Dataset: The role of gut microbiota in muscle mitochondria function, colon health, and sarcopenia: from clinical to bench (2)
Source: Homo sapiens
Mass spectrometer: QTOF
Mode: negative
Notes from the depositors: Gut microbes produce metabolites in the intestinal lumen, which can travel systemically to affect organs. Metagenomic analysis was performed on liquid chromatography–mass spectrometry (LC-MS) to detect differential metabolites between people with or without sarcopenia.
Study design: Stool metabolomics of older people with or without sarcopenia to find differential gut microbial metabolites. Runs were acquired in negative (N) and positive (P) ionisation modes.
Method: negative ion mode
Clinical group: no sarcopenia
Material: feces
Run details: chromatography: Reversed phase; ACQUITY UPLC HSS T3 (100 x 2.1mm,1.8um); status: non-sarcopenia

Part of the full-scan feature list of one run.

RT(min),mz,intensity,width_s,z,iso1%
0.68,343.037,3.3e4,2,1,30
0.68,301.026,3.1e3,2,1,31
0.68,146.966,1.8e3,3,-,-
0.69,249.978,4.2e3,3,1,11
0.69,507.042,2.8e3,2,1,32
0.69,189.957,2.7e3,3,-,-
0.69,425.039,2.5e3,3,1,43
0.69,61.989,1.3e3,3,-,-
0.69,523.017,3.6e3,3,1,37
0.69,157.035,3.1e3,4,-,-
0.69,145.098,1.8e3,4,-,-
0.70,141.017,4.1e4,3,1,3
0.70,365.031,8.3e3,3,1,22
0.70,447.034,5.0e3,3,1,19
0.70,143.991,3.2e3,3,-,-
0.70,223.020,2.1e3,2,-,-
0.70,305.022,1.6e3,2,-,-
0.70,605.020,1.6e3,3,1,43
0.70,620.994,1.5e3,3,1,32
0.71,283.028,2.3e4,4,1,17
0.71,463.008,6.8e3,3,1,19
0.71,299.004,6.6e3,3,-,-
0.71,381.006,6.3e3,3,1,20
0.71,156.991,3.7e3,3,-,-
0.71,478.983,3.3e3,3,1,19
0.71,396.980,2.1e3,3,-,-
0.71,260.954,1.5e3,2,-,-
0.72,201.026,9.4e4,4,-,-
0.72,96.960,6.0e4,2,-,-
0.72,178.951,3.8e3,3,-,-
0.72,194.928,2.2e3,3,-,-
0.72,980.013,2.0e3,5,-,-
0.72,276.929,1.7e3,2,-,-
0.72,216.919,1.5e3,2,-,-
0.72,98.957,1.4e3,3,-,-
0.73,79.958,3.1e3,5,-,-
0.73,245.034,2.0e3,2,-,-
0.74,116.972,3.8e3,4,-,-
0.74,193.035,3.2e3,2,-,-
0.74,132.030,2.8e3,2,-,-
